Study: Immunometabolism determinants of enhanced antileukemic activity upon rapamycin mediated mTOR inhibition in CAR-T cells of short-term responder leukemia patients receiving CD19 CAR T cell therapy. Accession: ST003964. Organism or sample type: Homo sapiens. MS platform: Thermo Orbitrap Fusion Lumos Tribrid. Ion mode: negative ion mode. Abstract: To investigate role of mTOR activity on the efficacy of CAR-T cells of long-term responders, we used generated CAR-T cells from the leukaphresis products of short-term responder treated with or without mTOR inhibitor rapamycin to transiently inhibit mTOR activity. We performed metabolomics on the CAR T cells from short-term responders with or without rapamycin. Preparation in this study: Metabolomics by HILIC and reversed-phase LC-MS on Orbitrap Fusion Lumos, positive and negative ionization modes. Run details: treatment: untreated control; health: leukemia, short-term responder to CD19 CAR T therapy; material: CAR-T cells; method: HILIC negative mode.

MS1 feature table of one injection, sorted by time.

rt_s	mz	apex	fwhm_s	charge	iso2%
71	297.2071	1.1e5	4	-	-
71	100.9260	1.1e5	14	-	-
71	76.9701	9.3e4	5	-	-
71	253.1809	8.5e4	4	-	-
71	186.0196	7.0e4	3	-	-
71	201.9575	4.8e5	48	-	-
71	199.1340	4.4e5	3	-	-
71	285.2436	4.2e5	4	-	-
71	193.0870	3.3e5	3	-	-
71	136.8917	3.0e5	4	-	-
71	149.0608	2.6e5	5	-	-
71	144.0455	2.2e5	3	-	-
71	241.1446	2.2e5	9	-	-
71	291.1603	1.8e5	4	-	-
71	255.1602	1.8e5	5	-	-
71	197.0042	1.4e5	3	-	-
71	295.1551	1.4e5	4	-	-
71	269.1758	1.3e5	6	-	-
71	225.1496	1.2e5	4	-	-
71	87.0452	1.1e5	4	-	-
71	92.0255	1.1e5	2	-	-
71	288.0186	9.0e4	291	-	-
71	179.0713	8.1e4	4	-	-
71	341.2336	7.2e4	4	-	-
71	250.1449	7.0e4	6	-	-
72	277.1445	5.3e5	3	-	-
72	253.1446	5.1e5	3	-	-
72	241.0390	4.7e5	3	-	-
72	209.1547	4.6e5	3	-	-
72	257.2122	4.5e5	3	1	-
72	285.2072	4.4e5	3	1	-
72	235.1214	4.1e5	4	-	-
72	313.2385	3.6e5	4	-	-
72	229.1809	2.8e5	3	-	-
72	185.1183	2.7e5	4	-	-
72	243.1601	2.3e5	4	-	-
72	499.1716	2.2e5	3	-	-
72	431.0515	2.1e5	2	-	-
72	489.2131	2.1e5	5	-	-
72	247.1703	1.9e5	5	-	-
72	315.2541	1.9e5	6	-	-
72	257.1394	1.7e5	11	-	-
72	228.1605	1.6e5	12	-	-
72	229.1446	1.6e5	8	-	-
72	405.2859	1.6e5	2	-	-
72	99.0452	1.4e5	71	-	-
72	281.1759	1.4e5	4	-	-
72	112.9888	1.4e5	10	-	-
72	199.0976	1.3e5	8	-	-
72	327.2541	1.3e5	5	-	-
72	192.1156	1.3e5	4	-	-
72	207.1390	1.2e5	14	-	-
72	265.1809	1.2e5	4	-	-
72	241.1082	1.2e5	11	-	-
72	269.1394	1.1e5	11	-	-
72	231.1755	1.1e5	3	-	-
72	327.2179	1.1e5	4	-	-
72	227.0924	1.1e5	12	-	-
72	255.1239	1.1e5	3	-	-
72	213.1132	1.0e5	6	-	-
72	301.0059	9.5e4	2	-	-
72	251.1653	9.3e4	4	-	-
72	315.1813	8.9e4	4	-	-
72	285.1710	8.6e4	2	-	-
72	267.1600	8.0e4	4	-	-
72	297.1706	7.9e4	4	-	-
72	285.1345	7.7e4	5	-	-
72	127.0765	7.4e4	4	-	-
72	201.0768	7.2e4	6	-	-
72	177.0921	7.1e4	2	-	-
72	317.1608	6.5e4	4	-	-
72	301.1655	6.3e4	4	-	-
72	301.2021	6.0e4	4	-	-
72	345.1558	5.8e4	3	-	-
72	352.2130	5.4e5	4	1	-
72	243.1965	3.4e5	3	-	-
72	773.5338	2.9e5	3	-	-
72	291.9887	2.8e5	4	-	-
72	395.2440	2.7e5	5	-	-
72	772.5282	2.6e5	3	-	-
72	407.1689	2.5e5	2	-	-
72	215.1652	2.3e5	3	-	-
72	275.1654	2.3e5	4	-	-
72	269.1311	2.0e5	3	-	-
72	227.1289	1.9e5	11	-	-
72	463.3279	1.9e5	3	-	-
72	358.9934	1.6e5	2	-	-
72	292.1918	1.4e5	6	-	-
72	532.4219	1.4e5	2	-	-
72	185.0819	1.4e5	30	-	-
72	273.1345	1.4e5	4	-	-
72	419.2570	1.3e5	3	-	-
72	201.1132	1.2e5	8	-	-
72	226.0072	1.2e5	4	-	-
72	201.1497	1.2e5	3	-	-
72	290.1761	1.2e5	68	-	-
72	471.2600	1.1e5	2	-	-
72	329.2337	1.1e5	4	-	-
72	187.1339	1.1e5	3	-	-
72	287.2230	1.0e5	4	-	-
72	227.0047	9.5e4	4	-	-
72	346.2601	9.4e4	5	-	-
72	243.1795	9.2e4	5	-	-
72	270.2074	9.0e4	2	-	-
72	339.1449	8.8e4	2	-	-
72	229.1082	8.6e4	4	-	-
72	283.1552	8.5e4	3	-	-
72	305.1605	8.5e4	2	-	-
72	462.1356	8.5e4	3	-	-
72	329.1606	8.3e4	5	-	-
72	341.1606	6.2e4	2	-	-
72	270.1711	6.2e4	2	-	-
72	237.0170	6.0e4	4	-	-
72	249.0322	5.4e4	4	-	-
73	774.5433	4.8e5	4	1	-
73	764.5223	3.4e5	4	1	-
73	776.5565	3.0e5	4	1	-
73	195.0449	2.7e5	9	-	-
73	788.5255	1.1e5	4	-	-
73	131.0714	7.2e4	29	-	-
73	232.9754	6.9e4	3	-	-
73	166.0986	6.0e4	3	-	-
73	236.9713	5.8e4	8	-	-
74	792.5748	4.0e5	4	1	-
74	700.5290	3.1e5	3	1	22
74	764.5476	2.3e5	3	-	-
74	778.5667	1.4e5	2	-	-
74	720.4974	1.1e5	3	-	-
74	776.5842	1.1e5	3	1	-
74	698.5134	1.1e5	3	-	-
74	762.5080	9.2e4	3	1	-
74	672.4981	8.1e4	2	-	-
74	728.5592	7.5e4	3	-	-
74	688.4925	6.3e4	5	-	-
74	472.9710	4.7e4	3	-	-
74	246.9842	4.4e4	18	-	-
74	93.0095	3.8e5	4	-	-
74	744.5542	3.3e5	3	1	-
74	716.5239	3.1e5	4	1	-
74	259.9993	2.3e5	9	-	-
74	738.5081	2.2e5	3	1	-
74	740.5231	1.6e5	3	1	-
74	714.5086	1.1e5	4	1	-
74	242.9601	4.9e4	3	-	-
74	74.0329	4.2e4	21	-	-
75	142.9442	2.1e5	8	-	-
75	112.9226	1.7e5	92	-	-
75	348.9744	1.4e5	5	-	-
75	121.0777	4.2e4	11	-	-
75	273.9784	9.2e4	6	-	-
75	339.9715	4.7e4	6	-	-
76	154.0986	2.8e5	10	-	-
76	271.9630	1.6e5	9	-	-
76	272.9690	6.4e4	7	-	-
76	222.1613	4.3e4	5	-	-
77	116.9209	2.8e5	8	-	-
77	194.9886	4.3e4	8	-	-
78	128.9498	2.3e5	9	-	-
78	102.9321	1.6e5	9	-	-
78	113.9263	1.4e5	9	-	-
78	133.9236	1.4e5	9	-	-
78	432.9537	8.6e4	14	-	-
78	212.9109	8.3e4	5	-	-
78	117.9191	7.6e4	8	-	-
78	200.8589	7.2e4	3	-	-
78	369.9974	7.2e4	8	-	-
78	359.9247	4.5e4	3	-	-
78	131.9443	5.4e5	9	1	-
78	98.9392	3.3e5	8	-	-
78	123.9021	2.6e5	11	-	-
78	217.0030	1.1e5	12	-	-
78	125.9000	1.0e5	10	-	-
78	116.9333	6.0e4	6	-	-
78	114.9204	5.8e4	4	-	-
79	288.9885	1.2e5	4	-	-
79	449.1500	6.4e4	9	-	-
79	103.9567	6.4e4	11	-	-
79	100.9369	5.2e4	4	-	-
79	263.9498	3.7e5	8	-	-
79	763.5972	2.8e5	5	1	-
79	287.9794	2.7e5	9	-	-
79	147.9466	1.4e5	18	-	-
79	242.0129	9.2e4	7	-	-
79	130.9290	5.5e4	7	-	-
80	263.9399	4.8e5	7	1	25
80	244.9759	1.8e5	7	-	-
80	120.0166	8.5e4	20	-	-
80	136.8630	7.2e4	14	-	-
80	130.9314	6.3e4	10	-	-
80	305.9867	4.6e4	13	-	-
80	239.0327	4.8e5	11	1	-
80	221.0819	8.4e4	6	-	-
80	198.1136	4.5e4	10	-	-
81	761.5827	4.9e5	5	1	-
81	172.9579	2.8e5	14	-	-
81	196.9944	1.9e5	15	-	-
81	169.0174	1.5e5	10	-	-
81	116.9211	1.5e5	3	-	-
81	323.9612	8.7e4	16	-	-
81	121.0139	5.7e4	22	-	-
81	687.5452	5.1e4	4	-	-
81	395.2748	5.1e4	8	-	-
81	497.1676	4.8e4	12	-	-
81	197.0932	4.3e4	19	-	-
82	108.9963	6.8e4	8	-	-
82	173.0042	5.7e4	13	-	-
82	227.0385	5.4e4	9	-	-
82	78.9591	5.4e4	20	-	-
82	248.0801	2.7e5	7	-	-
82	256.9611	1.0e5	14	-	-
82	149.9447	7.3e4	17	-	-
82	221.0307	6.9e4	15	-	-
82	112.0042	5.5e4	18	-	-
83	241.9963	3.3e5	6	-	-
83	242.9947	1.3e5	6	-	-
83	223.7983	9.1e4	9	-	-
83	131.0350	6.9e4	25	-	-
83	111.0201	6.6e4	27	-	-
83	225.7959	5.2e4	17	-	-
83	249.0795	4.1e4	17	-	-
83	114.9363	1.8e5	3	-	-
83	232.9247	1.6e5	14	-	-
83	76.9701	1.1e5	22	-	-
83	236.0963	8.8e4	21	-	-
83	116.9335	8.5e4	7	-	-
83	367.3582	5.8e4	17	-	-
83	88.9881	5.2e4	22	-	-
83	452.4112	5.0e4	11	-	-
83	337.3113	4.5e4	17	-	-
84	277.1812	3.0e5	18	-	-
84	299.2591	1.5e5	18	1	-
84	112.9812	1.0e5	17	-	-
84	160.9115	9.4e4	325	-	-
84	112.9808	9.0e4	9	-	-
84	255.0876	8.9e4	9	-	-
84	237.0802	4.6e4	17	-	-
84	213.0227	2.1e5	5	-	-
85	227.1653	8.4e4	16	-	-
85	287.9697	5.9e4	8	-	-
85	282.2521	4.6e4	19	-	-
85	215.0020	4.1e4	5	-	-
86	257.2393	7.1e4	19	-	-
86	243.8993	4.6e4	2	-	-
86	182.9973	4.1e4	8	-	-
86	99.0201	3.6e5	6	-	-
86	112.9902	1.5e5	24	-	-
86	341.1793	1.3e5	5	-	-
86	371.0600	1.2e5	7	1	-
86	158.9467	5.5e4	6	-	-
86	118.9182	5.5e4	20	-	-
87	327.1636	1.5e5	6	-	-
87	653.3023	1.3e5	4	1	-
87	328.1677	5.6e4	9	-	-
88	130.9442	5.2e5	5	-	-
88	112.9894	1.4e5	3	-	-
88	351.2207	8.1e4	18	-	-
88	116.9725	4.9e4	14	-	-
88	288.0293	4.9e4	19	-	-
88	213.1860	4.6e4	18	-	-
89	265.1479	2.1e5	350	-	-
89	144.0455	1.4e5	22	-	-
89	213.1496	1.3e5	16	-	-
89	112.9817	1.0e5	10	-	-
89	337.2363	8.6e4	15	-	-
89	313.1480	6.8e4	7	-	-
89	116.9235	6.7e4	13	-	-
89	114.9206	4.6e4	14	-	-
89	283.9849	4.5e4	7	-	-
89	317.1606	4.5e4	20	-	-
90	297.2434	2.9e5	18	1	-
90	269.2486	2.4e5	18	-	-
90	183.9920	1.9e5	349	-	-
90	311.2956	1.8e5	20	-	-
90	379.2521	1.7e5	17	-	-
90	365.2673	1.6e5	14	-	-
90	228.1605	1.5e5	8	-	-
90	241.2174	1.0e5	20	-	-
90	310.2025	8.8e4	10	-	-
90	182.9550	7.6e4	18	-	-
90	116.9243	7.2e4	16	-	-
90	278.1846	5.7e4	18	-	-
90	278.9874	5.1e4	363	-	-
90	217.0540	4.2e4	3	-	-
90	116.0100	1.4e5	17	-	-
90	116.9334	8.7e4	5	-	-
90	119.9470	7.4e4	10	-	-
90	242.4978	5.9e4	11	-	-
91	269.2122	3.1e5	16	1	-
91	182.9849	1.0e5	3	-	-
91	339.3269	5.4e4	24	-	-
91	110.9759	4.9e5	5	-	-
91	114.9341	4.5e5	24	-	-
91	312.1721	2.7e5	261	-	-
91	227.2017	2.3e5	21	1	-
91	115.0765	8.6e4	11	-	-
91	297.2799	5.7e4	21	-	-
91	283.2459	5.7e4	23	-	-
91	199.1704	5.4e4	23	-	-
92	180.0337	1.7e5	30	-	-
92	285.2708	1.6e5	19	-	-
92	185.0278	1.2e5	15	-	-
92	116.9247	7.3e4	6	-	-
92	270.2520	4.4e4	18	-	-
92	249.1861	8.0e4	5	-	-
92	193.1598	7.7e4	7	-	-
93	311.2229	4.6e4	20	-	-
94	115.0037	4.8e5	16	-	-
94	199.1340	1.5e5	6	-	-
94	288.0095	1.0e5	19	-	-
94	226.1449	9.1e4	5	-	-
94	243.1966	7.1e4	6	-	-
94	283.1917	5.9e4	14	-	-
94	283.2791	4.3e4	15	-	-
94	182.9975	4.1e4	9	-	-
95	185.1183	2.9e5	4	-	-
95	271.2279	1.9e5	13	1	-
95	375.1792	8.5e4	3	-	-
95	226.1085	6.1e4	6	-	-
95	378.1536	5.4e4	6	-	-
95	158.0612	5.1e4	21	-	-
95	192.1156	4.6e4	4	-	-
95	220.1469	2.4e5	4	-	-
95	132.9918	1.2e5	328	-	-
95	229.1809	1.2e5	4	-	-
95	291.1998	8.2e4	20	-	-
95	167.0201	8.0e4	7	-	-
95	270.1710	5.1e4	2	-	-
95	255.1602	4.8e4	13	-	-
96	157.0871	3.7e5	5	-	-
96	215.1652	1.7e5	3	-	-
96	112.9820	1.1e5	6	-	-
96	182.0460	9.9e4	3	-	-
96	313.2385	6.9e4	6	-	-
96	100.0041	6.0e4	8	-	-
96	257.2122	5.5e4	5	-	-
96	281.0597	5.5e4	6	-	-
97	245.9838	5.7e5	172	-	-
97	209.1547	1.6e5	5	-	-
97	315.2541	1.1e5	3	-	-
97	213.1132	7.2e4	4	-	-
97	339.2001	5.8e5	359	-	-
97	253.1446	2.0e5	5	1	-
97	201.1496	9.5e4	3	-	-
97	217.0539	6.5e4	3	-	-
98	326.1878	3.4e5	359	1	-
98	273.1273	3.1e5	9	2	-
98	355.1878	6.0e4	27	-	-
98	122.0248	5.9e4	370	-	-
98	288.9762	8.4e4	111	-	-
99	225.0077	2.0e5	4	-	-
99	270.2075	7.2e4	4	-	-
99	367.0647	4.1e4	11	-	-
100	183.1026	1.2e5	8	-	-
100	159.8868	9.0e4	17	-	-
100	224.8712	4.6e4	10	-	-
100	124.9840	2.7e5	11	-	-
100	248.8936	8.6e4	10	-	-
100	222.8742	6.0e4	10	-	-
100	103.0131	5.8e4	8	-	-
100	98.9756	4.8e4	12	-	-
101	243.8993	1.9e5	14	-	-
101	186.9058	1.5e5	13	-	-
101	231.9436	1.5e5	13	-	-
101	243.9167	9.8e4	16	-	-
101	485.0003	9.6e4	74	-	-
101	277.1446	7.8e4	7	-	-
101	410.1623	6.2e4	21	-	-
101	161.8846	5.1e4	13	-	-
101	209.9490	4.4e4	11	-	-
101	148.9702	4.1e4	15	-	-
102	166.0622	5.2e4	13	-	-
102	764.5577	9.3e4	13	1	24
102	249.8931	5.5e4	10	-	-
102	360.1303	4.3e4	17	-	-
102	241.8990	4.1e4	11	-	-
103	162.9138	2.2e5	12	-	-
103	293.9433	1.6e5	10	-	-
103	162.9399	1.4e5	15	-	-
103	159.9192	1.0e5	12	-	-
103	188.9040	7.8e4	12	-	-
103	197.0429	6.3e4	21	-	-
103	296.9178	6.1e4	7	-	-
103	213.0517	5.4e4	9	-	-
104	245.8948	8.1e4	11	-	-
105	163.9120	5.4e4	16	-	-
105	225.9267	4.5e4	11	-	-
105	165.0864	6.9e4	6	-	-
105	88.0670	4.1e4	7	-	-
106	371.0599	2.2e5	11	1	-
106	136.8917	2.1e5	32	-	-
106	396.1466	6.0e4	16	-	-
106	258.8643	5.9e4	89	-	-
107	158.9463	5.9e4	19	-	-
107	249.0323	4.5e4	9	-	-
107	201.9061	2.1e5	22	-	-
107	160.9374	1.7e5	25	-	-
107	288.0096	8.6e4	3	-	-
108	372.9720	1.4e5	22	-	-
109	143.9915	2.7e5	29	-	-
109	305.1722	4.4e4	6	-	-
